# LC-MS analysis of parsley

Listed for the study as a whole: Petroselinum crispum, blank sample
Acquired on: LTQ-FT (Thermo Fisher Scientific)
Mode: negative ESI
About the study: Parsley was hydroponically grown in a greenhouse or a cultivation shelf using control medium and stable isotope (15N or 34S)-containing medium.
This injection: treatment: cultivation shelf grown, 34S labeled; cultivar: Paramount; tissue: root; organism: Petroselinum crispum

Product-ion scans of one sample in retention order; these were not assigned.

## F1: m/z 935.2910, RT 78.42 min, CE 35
#m/e|norm. int.
368.2014|0.011
400.2158|0.014
415.3000|0.073
443.2818|0.042
459.1549|0.151
487.1263|0.045
503.2048|0.016
547.2430|0.016
579.2604|0.329
607.2832|0.107
623.3317|0.293
651.1384|0.131
677.3653|0.071
727.3617|0.013
743.3699|0.210
771.2463|1.000
783.1481|0.011
787.2774|0.578
797.3364|0.088
815.1393|0.686
891.1843|0.021

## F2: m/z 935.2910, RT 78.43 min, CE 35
#m/e|norm. int.
459.2245|0.151
460.2734|0.099
487.1219|0.059
579.3286|0.264
580.3679|0.337
607.3752|0.115
608.4374|0.068
623.2695|0.232
624.2513|0.215
651.2047|0.078
652.2442|0.098
677.3702|0.087
678.3523|0.073
743.3154|0.145
744.3388|0.148
771.2521|0.740
772.2830|1.000
787.3511|0.405
788.3466|0.571
798.3534|0.069
815.2836|0.541
816.2135|0.646

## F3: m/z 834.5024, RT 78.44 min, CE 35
#m/e|norm. int.
279.2987|0.139
476.4167|0.039
526.0521|0.181
535.2004|0.138
543.9572|0.348
564.4091|0.092
574.3638|0.072
592.1351|0.166
594.3102|0.077
678.6926|0.039
695.1837|0.167
696.4349|0.126
712.9274|0.618
718.7882|0.117
732.6063|0.095
744.7083|0.220
770.1178|0.329
787.6057|0.089
790.4416|1.000
815.4313|0.377
816.0600|0.138
816.7015|0.147

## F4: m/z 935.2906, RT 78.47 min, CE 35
#m/e|norm. int.
415.2215|0.055
459.1546|0.141
460.1486|0.036
487.0659|0.060
579.2673|0.297
580.3826|0.109
607.2119|0.089
608.2935|0.050
623.2548|0.309
624.3094|0.124
651.2284|0.119
652.2631|0.049
677.2701|0.089
743.3029|0.158
744.3448|0.070
771.2958|1.000
772.2811|0.415
787.3266|0.521
788.3867|0.258
797.2896|0.071
815.1766|0.753
816.1718|0.294

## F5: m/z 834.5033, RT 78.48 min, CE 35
#m/e|norm. int.
270.2911|0.139
298.3110|0.194
364.9982|0.232
381.1804|0.129
399.9139|0.188
421.1860|0.207
495.9964|0.297
540.5390|0.308
557.6326|0.619
592.3822|0.383
619.5719|0.578
658.2482|0.096
690.3362|0.202
731.7737|0.294
753.8646|0.180
775.5709|0.199
788.5108|0.357
790.2997|0.920
807.0406|0.099
816.3441|1.000

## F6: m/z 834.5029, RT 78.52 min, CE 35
#m/e|norm. int.
297.9405|0.426
322.2487|0.194
476.4237|0.853
610.2951|0.332
651.2056|0.348
721.7836|0.985
746.4695|0.433
776.1664|0.137
788.9185|0.198
790.3223|0.269
797.6392|0.594
806.5140|0.319
816.1409|1.000

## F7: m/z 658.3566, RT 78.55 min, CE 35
#m/e|norm. int.
350.1743|0.101
378.2048|0.031
408.0298|0.170
438.2155|0.070
476.3004|0.591
499.4042|0.464
513.6686|0.187
531.2246|0.317
545.9914|0.333
568.1853|0.172
612.0876|1.000
614.5190|0.317
615.6335|0.123
635.7297|0.070
639.9916|0.391
640.7059|0.103
649.5451|0.346

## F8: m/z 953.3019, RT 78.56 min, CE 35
#m/e|norm. int.
579.3412|0.011
771.3553|0.014
789.3438|0.153
815.2972|1.000
833.2452|0.224
909.6267|0.010

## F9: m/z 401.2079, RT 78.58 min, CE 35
#m/e|norm. int.
165.0800|0.122
167.1448|0.019
186.0696|0.047
189.2293|0.043
192.0917|0.061
193.1925|0.040
203.1413|0.246
229.1583|0.044
232.2718|0.031
245.2055|0.040
246.1320|0.046
254.1848|0.040
255.2671|0.060
271.2143|0.153
272.3139|0.243
274.1513|0.041
286.2775|0.027
314.2894|0.146
339.3129|0.032
340.3628|0.030
357.2770|1.000
383.3071|0.067

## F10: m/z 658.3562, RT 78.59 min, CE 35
#m/e|norm. int.
289.2421|0.202
303.9700|0.282
335.3984|0.304
360.0565|0.288
378.1671|0.172
412.2717|0.269
420.2146|0.128
476.4939|0.191
478.2688|0.127
531.5332|0.215
554.4006|0.311
578.7132|0.488
582.6126|0.252
612.5162|1.000
614.8047|0.238
620.6006|0.408
640.3221|0.182
643.5602|0.116

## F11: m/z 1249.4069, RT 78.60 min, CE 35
#m/e|norm. int.
625.2236|0.017
661.2195|0.012
771.2865|0.036
773.5173|0.014
787.4224|0.014
799.3204|0.016
817.2624|0.034
919.2101|0.036
935.2926|0.023
937.3036|0.575
947.2883|0.060
951.4279|0.033
963.1066|0.011
965.2955|0.056
991.4076|0.071
1057.2356|0.048
1083.4628|0.034
1085.3325|0.153
1110.3979|0.052
1111.3490|0.299
1129.3033|1.000

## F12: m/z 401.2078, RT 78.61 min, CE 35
#m/e|norm. int.
165.1721|0.156
167.0161|0.037
186.0890|0.042
189.1658|0.057
191.9622|0.083
193.1454|0.033
203.2168|0.214
229.2390|0.053
232.1375|0.032
234.1980|0.076
245.1562|0.049
246.1785|0.075
254.1312|0.054
255.1992|0.044
271.2424|0.159
272.2328|0.265
274.1801|0.044
314.2407|0.119
339.1678|0.029
340.2901|0.028
357.3692|1.000
383.2612|0.052

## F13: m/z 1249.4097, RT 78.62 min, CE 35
#m/e|norm. int.
625.2959|0.014
771.3395|0.045
773.4080|0.028
799.1868|0.024
817.2860|0.028
919.1858|0.053
921.5151|0.018
935.3590|0.027
937.3713|0.731
947.2581|0.065
951.1947|0.025
963.1311|0.019
965.2922|0.071
991.3342|0.104
1057.4353|0.077
1083.3616|0.040
1085.3135|0.163
1111.2245|0.452
1128.6505|0.083
1129.2574|1.000
1129.8969|0.021
1205.4999|0.022

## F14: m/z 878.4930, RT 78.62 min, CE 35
#m/e|norm. int.
343.3054|0.225
344.3736|0.216
400.9618|0.208
418.6937|0.302
444.4335|0.078
476.3265|1.000
486.4592|0.110
491.5531|0.344
499.4468|0.086
545.2668|0.249
554.3929|0.285
567.0963|0.169
597.2021|0.177
685.7453|0.294
702.1617|0.328
703.0782|0.088
773.8686|0.464
801.6669|0.078
814.2607|0.656
832.0346|0.860
834.4597|0.102
860.2156|0.360

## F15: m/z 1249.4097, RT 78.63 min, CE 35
#m/e|norm. int.
771.2153|0.050
773.2827|0.034
817.2443|0.030
935.3270|0.037
936.8129|0.122
937.4346|0.571
938.4125|0.239
947.4049|0.054
948.4230|0.027
965.2971|0.070
966.1545|0.031
991.3025|0.096
992.3850|0.032
1057.5345|0.053
1058.5117|0.046
1083.1926|0.039
1085.3450|0.145
1086.4072|0.080
1111.3728|0.587
1112.4890|0.148
1129.2501|1.000
1130.2637|0.477

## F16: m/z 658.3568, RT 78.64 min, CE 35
#m/e|norm. int.
191.1262|0.207
234.2351|0.189
279.3074|0.126
301.1145|0.215
363.3054|0.134
377.1210|0.151
378.1774|0.336
390.3733|0.230
476.4146|0.154
510.7305|0.358
521.5108|0.344
529.4241|0.156
534.7580|0.402
556.3853|0.422
584.6107|0.204
612.0585|0.660
613.9061|0.226
622.3182|0.252
624.4599|0.326
628.0494|0.203
636.3734|0.163
640.4443|1.000

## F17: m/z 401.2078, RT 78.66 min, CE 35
#m/e|norm. int.
162.9465|0.020
165.0797|0.154
186.0332|0.036
189.1041|0.042
191.9984|0.080
192.9906|0.021
203.1091|0.223
229.1281|0.035
232.1048|0.033
234.1222|0.051
245.2719|0.045
246.2003|0.075
254.2047|0.051
255.1662|0.051
271.2245|0.180
272.1898|0.224
274.3157|0.045
286.2309|0.021
314.2193|0.132
339.1214|0.025
357.3018|1.000
383.2169|0.043

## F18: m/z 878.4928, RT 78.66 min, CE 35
#m/e|norm. int.
262.2217|0.143
310.0466|0.207
339.2930|0.187
350.3216|0.138
476.3744|1.000
544.6581|0.199
581.2419|0.091
650.6376|0.124
670.0743|0.241
702.8691|0.127
711.4130|0.172
714.6888|0.218
725.7452|0.092
788.9894|0.100
816.3698|0.273
831.8783|0.225
832.6227|0.564
833.4092|0.135
834.3096|0.238
849.8124|0.083
859.4535|0.141
863.2490|0.249

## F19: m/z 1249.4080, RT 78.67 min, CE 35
#m/e|norm. int.
625.4601|0.014
635.3446|0.015
679.1848|0.015
771.2767|0.046
773.2390|0.024
799.4203|0.029
817.2488|0.041
919.4998|0.042
935.3651|0.038
937.2831|0.544
947.3568|0.054
951.3756|0.037
963.2705|0.019
965.3009|0.042
991.2283|0.083
1057.2422|0.054
1083.2112|0.042
1084.8149|0.063
1085.4487|0.116
1110.4602|0.027
1111.3849|0.290
1129.2419|1.000

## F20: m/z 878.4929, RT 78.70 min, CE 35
#m/e|norm. int.
279.1892|0.235
323.2861|0.442
329.6837|0.238
339.3734|0.216
341.3322|0.193
382.0294|0.442
428.2127|0.151
476.2473|0.711
518.2949|0.150
521.8994|0.127
547.2271|0.181
548.3659|0.131
620.5425|0.156
638.3010|0.306
666.3908|1.000
758.4210|0.168
798.3683|0.402
816.6526|0.282
823.2365|0.296
855.8282|0.278
860.5202|0.177
871.9308|0.162

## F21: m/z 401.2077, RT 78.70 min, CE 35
#m/e|norm. int.
165.1209|0.145
186.0132|0.044
189.1690|0.049
192.1386|0.071
193.1119|0.054
203.1739|0.245
204.2150|0.052
229.2406|0.046
234.2258|0.063
245.2059|0.041
246.1392|0.065
254.1680|0.055
255.2061|0.064
271.2623|0.149
272.2152|0.293
273.2183|0.059
274.2732|0.041
314.2574|0.120
315.3835|0.040
357.3021|1.000
358.3296|0.323
383.2850|0.041

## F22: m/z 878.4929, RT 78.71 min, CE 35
#m/e|norm. int.
280.1616|0.105
320.1572|0.408
461.4041|0.340
476.0953|0.643
477.4584|0.361
520.1883|0.521
560.2189|0.467
598.5903|0.126
611.3291|0.685
641.3024|0.201
671.4340|0.941
735.6282|0.898
747.7137|0.889
792.1891|0.322
807.1724|0.214
816.4667|0.272
842.1054|0.231
843.4590|0.354
847.5458|0.560
856.8017|0.293
861.0773|0.103
864.0195|1.000

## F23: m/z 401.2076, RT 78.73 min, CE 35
#m/e|norm. int.
165.0477|0.182
166.0906|0.058
186.0966|0.061
189.1044|0.063
192.0822|0.090
193.1106|0.064
203.1381|0.244
204.1377|0.107
229.1057|0.059
234.2554|0.071
245.3093|0.053
246.1515|0.069
254.2112|0.054
255.1856|0.104
256.2236|0.049
271.2597|0.169
272.2294|0.345
273.1948|0.156
314.2977|0.102
315.2918|0.081
357.2896|1.000
358.3680|0.728

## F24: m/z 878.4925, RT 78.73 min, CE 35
#m/e|norm. int.
279.3021|0.350
412.5011|0.192
428.1772|0.321
432.2528|0.122
456.3378|0.389
476.3520|1.000
477.2729|0.384
564.3734|0.174
609.3337|0.164
621.5223|0.255
656.4692|0.602
699.8124|0.126
702.5703|0.188
714.3880|0.143
715.4436|0.261
741.6005|0.143
759.4125|0.107
762.9567|0.174
764.6877|0.132
791.3151|0.126
835.9193|0.346
848.2504|0.106

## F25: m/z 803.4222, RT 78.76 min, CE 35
#m/e|norm. int.
338.7850|0.100
359.4327|0.084
383.1096|0.104
401.3570|1.000
420.2433|0.093
443.1492|0.126
490.3137|0.092
522.7151|0.084
545.3513|0.160
611.5123|0.082
660.7909|0.143
663.4056|0.210
665.2995|0.575
674.4016|0.116
712.6107|0.099
714.7562|0.140
734.3381|0.170
740.1128|0.296
756.8692|0.597
760.7341|0.142
766.6981|0.143
785.1445|0.096

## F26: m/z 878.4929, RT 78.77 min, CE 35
#m/e|norm. int.
313.3786|0.191
339.1264|0.321
423.3059|0.109
481.3112|0.437
510.4697|0.281
511.3151|0.153
683.2338|1.000
703.3984|0.209
715.2191|0.705
728.9880|0.710
815.0594|0.487
816.7300|0.088
835.2714|0.465
840.8649|0.992
852.2420|0.252
861.2711|0.551

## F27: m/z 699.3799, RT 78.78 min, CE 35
#m/e|norm. int.
279.1953|0.016
308.1454|0.018
313.0805|0.012
353.0499|0.016
397.2402|0.089
415.3466|0.020
653.2709|1.000
667.2520|0.016
681.4696|0.074

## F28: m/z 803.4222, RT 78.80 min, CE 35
#m/e|norm. int.
280.3147|0.084
357.3448|0.299
401.2994|1.000
410.2407|0.083
425.4053|0.125
458.4542|0.070
472.3217|0.070
501.1244|0.045
507.3275|0.058
603.7313|0.057
623.0576|0.075
640.5118|0.051
665.2194|0.715
688.4155|0.052
721.2994|0.063
756.9421|0.087
758.4501|0.117
759.6241|0.078
775.3465|0.059
785.0025|0.168
785.7805|0.053
786.4146|0.043

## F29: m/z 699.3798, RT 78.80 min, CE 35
#m/e|norm. int.
397.1012|0.079
653.2834|1.000
667.2540|0.011

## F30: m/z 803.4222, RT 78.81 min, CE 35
#m/e|norm. int.
293.2939|0.196
329.2548|0.077
357.2454|0.127
358.1073|0.092
383.4210|0.127
395.4827|0.186
401.3560|0.135
402.3512|0.477
474.4319|0.094
511.4097|0.302
546.1978|0.096
551.1607|0.097
654.1123|0.149
659.5387|0.182
665.4494|0.101
666.1948|0.275
681.3823|0.072
741.2231|0.074
742.7678|0.164
758.5628|1.000
760.5881|0.476
795.7568|0.083

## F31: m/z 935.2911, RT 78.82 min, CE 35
#m/e|norm. int.
415.1621|0.050
459.2010|0.043
579.3429|0.107
591.1277|0.026
607.3433|0.081
623.3581|0.379
635.2696|0.049
651.2764|0.046
661.3792|0.062
677.3350|0.523
741.2243|0.060
743.2328|0.080
755.3911|0.461
770.7031|0.037
771.3774|0.557
787.3501|1.000
797.3506|0.246
799.4608|0.098
815.2629|0.418
846.4886|0.038
890.3342|0.125
891.4645|0.043

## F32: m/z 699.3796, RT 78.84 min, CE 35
#m/e|norm. int.
397.1986|0.093
415.2726|0.016
653.2499|1.000

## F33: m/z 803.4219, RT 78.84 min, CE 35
#m/e|norm. int.
285.1379|0.073
401.2001|1.000
596.3083|0.085
602.1226|0.085
608.3486|0.076
625.3759|0.117
638.3575|0.160
647.4803|0.066
653.1039|0.092
659.3661|0.191
664.3785|0.280
665.2307|0.322
739.4758|0.070
756.5024|0.385
757.6266|0.184
758.4462|0.148
759.5341|0.234
768.3276|0.085
771.4845|0.100
773.2456|0.135
781.4394|0.182
785.0640|0.278

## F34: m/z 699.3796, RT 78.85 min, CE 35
#m/e|norm. int.
226.0982|0.016
244.1883|0.012
279.1566|0.027
280.2644|0.010
397.3419|0.036
398.4802|0.022
599.2388|0.011
600.3395|0.026
641.2930|0.012
653.4719|0.348
654.4200|1.000
655.6140|0.015
658.4697|0.023
664.8538|0.022
672.2531|0.012
682.1802|0.031
685.6288|0.010
690.9729|0.019

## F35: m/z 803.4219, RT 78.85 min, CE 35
#m/e|norm. int.
275.1862|0.123
293.2147|0.048
362.2244|0.064
368.7947|0.052
401.3622|0.258
402.3315|0.074
414.2581|0.141
560.4411|0.047
562.3415|0.085
593.3112|0.100
648.3283|0.125
649.3616|0.053
661.2053|0.069
666.2957|0.429
703.5538|0.071
712.3224|0.052
741.5099|0.049
757.8026|0.062
758.4982|1.000
760.5228|0.195
786.2523|0.068
789.7675|0.116

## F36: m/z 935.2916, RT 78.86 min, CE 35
#m/e|norm. int.
459.1202|0.083
562.9702|0.029
579.3704|0.114
607.3997|0.049
622.7505|0.054
623.3694|0.335
635.3574|0.056
651.1085|0.057
661.1927|0.065
677.2888|0.756
741.2357|0.060
743.3832|0.075
755.3514|0.563
770.8319|0.114
771.4394|0.599
787.2851|1.000
797.2487|0.249
799.3853|0.112
815.1627|0.336
846.5770|0.038
890.5775|0.098
891.3889|0.125

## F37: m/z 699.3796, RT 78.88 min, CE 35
#m/e|norm. int.
272.2458|0.011
279.2782|0.029
280.0626|0.014
298.2389|0.012
306.1594|0.014
314.1180|0.033
358.2662|0.011
397.2621|0.046
398.2862|0.023
405.2297|0.011
415.4014|0.031
437.1421|0.020
581.2956|0.017
603.7001|0.018
643.5128|0.017
653.2830|0.125
654.2492|1.000
656.7144|0.067
682.6092|0.022
683.5652|0.014
686.2927|0.021

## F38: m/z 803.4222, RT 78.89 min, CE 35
#m/e|norm. int.
294.1591|0.046
343.2438|0.125
358.8257|0.136
402.3826|0.335
468.2687|0.062
474.3669|0.053
481.2511|0.054
496.3609|0.137
534.3970|0.099
536.3590|0.101
576.2219|0.087
665.0237|0.129
666.5867|0.266
709.0290|0.094
712.6479|0.052
757.4466|0.043
758.4900|1.000
760.5583|0.092
768.6982|0.066
782.3755|0.213
786.6564|0.345
789.3904|0.054

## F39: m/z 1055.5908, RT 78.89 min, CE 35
#m/e|norm. int.
332.2857|0.614
533.2568|0.379
631.9938|0.136
655.8114|0.354
803.5377|0.670
859.2351|0.424
877.0779|0.170
905.3853|0.289
926.3735|0.752
998.4498|0.317
1011.2518|1.000
1011.9806|0.331
1037.0848|0.533

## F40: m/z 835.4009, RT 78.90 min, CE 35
#m/e|norm. int.
272.1833|0.029
297.7565|0.067
379.7361|0.052
401.3193|1.000
428.4752|0.066
479.7070|0.022
502.9808|0.011
509.4329|0.023
591.1788|0.017
619.5394|0.013
653.3979|0.012
697.2874|0.059
705.6221|0.016
757.6740|0.013
760.1912|0.036
771.3671|0.011
774.3932|0.012
788.5370|0.021
791.6266|0.036
799.7208|0.017
807.4222|0.015
817.0684|0.047

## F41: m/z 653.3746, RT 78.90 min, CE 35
#m/e|norm. int.
235.1823|0.078
253.1815|0.015
287.1698|0.039
305.1861|0.077
397.2020|1.000
415.2116|0.475
461.3429|0.015
577.3911|0.010
608.7804|0.017
635.3781|0.011

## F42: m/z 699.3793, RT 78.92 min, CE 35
#m/e|norm. int.
290.1897|0.033
308.0608|0.014
354.1046|0.020
397.1656|0.028
398.2319|0.018
522.4707|0.031
541.6233|0.013
553.3185|0.013
565.4124|0.011
566.1562|0.015
612.3310|0.038
653.3177|0.389
654.3094|1.000
655.8222|0.017

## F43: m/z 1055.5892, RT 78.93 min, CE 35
#m/e|norm. int.
431.3258|0.251
645.4225|0.084
682.4309|0.258
719.9169|0.624
797.2849|0.063
859.2626|0.712
877.3906|0.792
891.2598|0.196
919.5481|0.371
1011.3167|0.303
1028.4053|0.156
1032.9731|1.000

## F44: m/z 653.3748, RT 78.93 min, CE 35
#m/e|norm. int.
235.0695|0.072
253.0708|0.028
287.1736|0.026
305.1713|0.079
323.2567|0.018
397.2382|1.000
415.1430|0.332

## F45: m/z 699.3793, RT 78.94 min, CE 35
#m/e|norm. int.
254.1917|0.016
273.2155|0.012
371.2324|0.011
377.4192|0.013
383.4590|0.011
397.3759|0.023
398.4120|0.011
399.1560|0.039
499.4016|0.021
501.1749|0.015
585.6578|0.015
625.4343|0.012
634.3132|0.014
637.4680|0.019
654.1313|0.056
655.2711|1.000
683.2005|0.017
686.5536|0.016

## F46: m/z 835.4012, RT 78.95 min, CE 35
#m/e|norm. int.
315.6656|0.013
392.2129|0.023
401.2460|1.000
439.3184|0.024
465.2094|0.012
491.9113|0.030
502.3898|0.012
509.2209|0.020
543.3690|0.029
562.4993|0.018
579.5196|0.032
660.9553|0.013
707.5010|0.028
715.2502|0.049
773.6088|0.129
788.7028|0.042
789.3950|0.034
790.2727|0.038
803.2059|0.039
817.0095|0.018
817.6163|0.062
818.9551|0.021

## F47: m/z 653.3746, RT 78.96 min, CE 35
#m/e|norm. int.
235.1270|0.061
253.1200|0.012
287.0766|0.060
305.1877|0.062
397.2737|1.000
415.2961|0.377
607.1552|0.012

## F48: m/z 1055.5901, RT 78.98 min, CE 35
#m/e|norm. int.
391.3165|0.630
525.3474|0.248
613.2036|0.199
671.4259|0.375
683.4558|0.396
877.3691|0.583
905.0806|0.234
913.1986|0.331
917.2095|1.000
975.7031|0.620
1009.2227|0.947
1029.3696|0.146

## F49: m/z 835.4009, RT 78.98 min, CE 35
#m/e|norm. int.
246.0860|0.018
389.3874|0.023
401.2335|1.000
453.5386|0.017
479.4493|0.025
489.2543|0.043
499.6865|0.022
507.0649|0.029
511.5037|0.031
593.6606|0.036
615.3823|0.025
665.3300|0.020
673.5248|0.018
678.1451|0.045
693.3704|0.033
706.5538|0.045
710.5993|0.029
772.3600|0.023
791.6996|0.083
796.6511|0.026
807.9010|0.019
816.8381|0.063

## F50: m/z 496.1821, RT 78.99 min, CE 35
#m/e|norm. int.
175.0139|1.000
221.2394|0.080
256.0112|0.068
279.1011|0.045
292.3239|0.055
308.9688|0.048
317.1232|0.047
329.2775|0.034
369.2126|0.036
372.7888|0.049
415.0625|0.053
416.0279|0.037
416.6961|0.083
434.3882|0.051
438.4570|0.076
449.3670|0.043
450.3499|0.046
451.2559|0.146
452.4766|0.061
457.2256|0.101
477.6900|0.147
478.2961|0.047

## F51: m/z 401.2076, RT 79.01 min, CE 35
#m/e|norm. int.
165.1681|0.112
186.0001|0.040
189.1870|0.040
192.1097|0.056
193.1844|0.035
203.2113|0.215
229.2823|0.036
232.1418|0.031
234.2804|0.050
245.2465|0.035
246.1389|0.047
254.1983|0.047
255.2048|0.060
271.1742|0.127
272.1928|0.221
274.2609|0.030
286.1912|0.032
314.3007|0.098
339.3441|0.023
340.2824|0.031
357.2769|1.000
383.3011|0.053

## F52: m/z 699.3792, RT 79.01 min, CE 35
#m/e|norm. int.
223.1584|0.013
254.0146|0.025
314.0536|0.040
337.2590|0.011
398.2815|0.027
399.1827|0.045
415.0444|0.033
442.2375|0.027
550.7698|0.015
573.5468|0.013
579.5264|0.013
618.9933|0.016
653.3206|0.033
654.3056|0.305
655.3399|1.000
665.3137|0.011
683.2621|0.037

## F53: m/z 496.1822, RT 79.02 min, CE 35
#m/e|norm. int.
146.1572|0.021
175.0419|1.000
277.2610|0.020
315.3110|0.021
317.2454|0.038
319.3271|0.118
349.4276|0.024
373.0137|0.052
431.7226|0.073
432.4581|0.023
433.2652|0.108
439.4420|0.020
442.2672|0.040
450.2079|0.145
452.3800|0.036
458.1551|0.032
460.1268|0.154
464.2906|0.045
477.4350|0.089
478.4089|0.104
479.3548|0.050
486.1245|0.022

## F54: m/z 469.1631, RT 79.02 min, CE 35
#m/e|norm. int.
175.0439|1.000
327.3165|0.012
373.2123|0.019
401.1980|0.036
422.5160|0.036
423.4115|0.251
424.4374|0.017
425.2906|0.037
450.3675|0.044
451.4901|0.021
452.3674|0.010

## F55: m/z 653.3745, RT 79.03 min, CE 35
#m/e|norm. int.
216.8910|0.027
235.1373|0.095
236.1584|0.040
287.2468|0.044
288.0282|0.018
305.1638|0.094
306.1719|0.050
324.2783|0.018
354.4299|0.023
397.2648|0.882
398.2617|1.000
415.2072|0.417
416.2578|0.449
447.2910|0.044
476.7336|0.022
528.3475|0.016
559.4808|0.021
582.1683|0.019
608.2498|0.111
618.4045|0.016
627.2617|0.073
644.9850|0.071

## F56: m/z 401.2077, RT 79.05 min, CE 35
#m/e|norm. int.
165.1664|0.107
167.0427|0.029
186.0861|0.058
189.0937|0.056
192.0484|0.068
193.1015|0.032
203.2161|0.221
229.2197|0.039
232.0717|0.028
234.1980|0.056
245.2617|0.036
246.2096|0.062
254.2760|0.048
255.2585|0.046
271.1368|0.166
272.2680|0.259
274.2168|0.040
286.2958|0.037
314.3443|0.140
340.3245|0.047
357.2932|1.000
383.3584|0.055

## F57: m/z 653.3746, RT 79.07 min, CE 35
#m/e|norm. int.
196.9680|0.030
235.0167|0.111
253.2353|0.015
255.1354|0.028
287.0610|0.088
305.0673|0.042
306.3449|0.106
323.9173|0.034
329.2065|0.014
397.2031|1.000
398.2021|0.962
415.3712|0.400
416.2973|0.381
434.2819|0.019
447.1490|0.051
448.4233|0.015
516.7604|0.021
608.3408|0.037
610.4114|0.012
618.6237|0.044
627.1616|0.080
636.4627|0.046

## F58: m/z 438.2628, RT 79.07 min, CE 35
#m/e|norm. int.
196.0695|0.017
214.1976|0.013
241.2856|1.000
420.3305|0.026

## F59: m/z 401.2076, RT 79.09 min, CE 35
#m/e|norm. int.
165.0579|0.126
167.1618|0.025
186.0992|0.042
192.0688|0.064
193.1559|0.034
203.1515|0.224
229.2852|0.031
232.1822|0.035
234.2337|0.058
245.1934|0.048
246.2071|0.053
254.2935|0.052
271.1801|0.112
272.2607|0.229
274.3106|0.044
286.3065|0.040
314.3335|0.122
339.2815|0.020
340.3506|0.039
357.2853|1.000
383.3110|0.054
384.1735|0.017

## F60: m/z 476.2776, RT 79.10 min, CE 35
#m/e|norm. int.
214.1340|0.012
279.2535|1.000
457.7838|0.011

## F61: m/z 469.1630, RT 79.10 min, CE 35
#m/e|norm. int.
175.0300|1.000
289.3625|0.012
311.0424|0.011
371.1761|0.030
379.1953|0.019
401.3406|0.019
410.0399|0.012
414.9362|0.016
423.3283|0.119
424.3540|0.012
425.3513|0.014
431.8760|0.013
433.1526|0.033
450.4775|0.049
451.3892|0.092

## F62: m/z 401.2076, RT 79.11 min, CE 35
#m/e|norm. int.
165.0298|0.097
166.1761|0.069
167.9998|0.026
187.0981|0.035
193.1947|0.029
203.2122|0.117
204.2312|0.122
230.1641|0.033
232.2209|0.028
233.1030|0.023
235.1759|0.058
246.2792|0.041
255.2260|0.046
271.1315|0.023
272.2156|0.224
273.1845|0.219
275.1879|0.039
341.4035|0.045
355.9467|0.055
358.2986|1.000
384.1718|0.080
385.2194|0.026

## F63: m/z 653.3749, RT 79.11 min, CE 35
#m/e|norm. int.
235.0647|0.073
235.9939|0.027
255.3104|0.035
277.3146|0.029
287.1296|0.033
305.0387|0.146
306.2545|0.042
397.1861|1.000
398.2919|0.592
415.2393|0.323
416.2575|0.296
429.0123|0.021
433.9960|0.036
447.3842|0.104
569.8630|0.024
580.2293|0.026
607.6808|0.024
608.5361|0.077
609.7381|0.035
617.8985|0.075
627.3080|0.039
636.1864|0.059
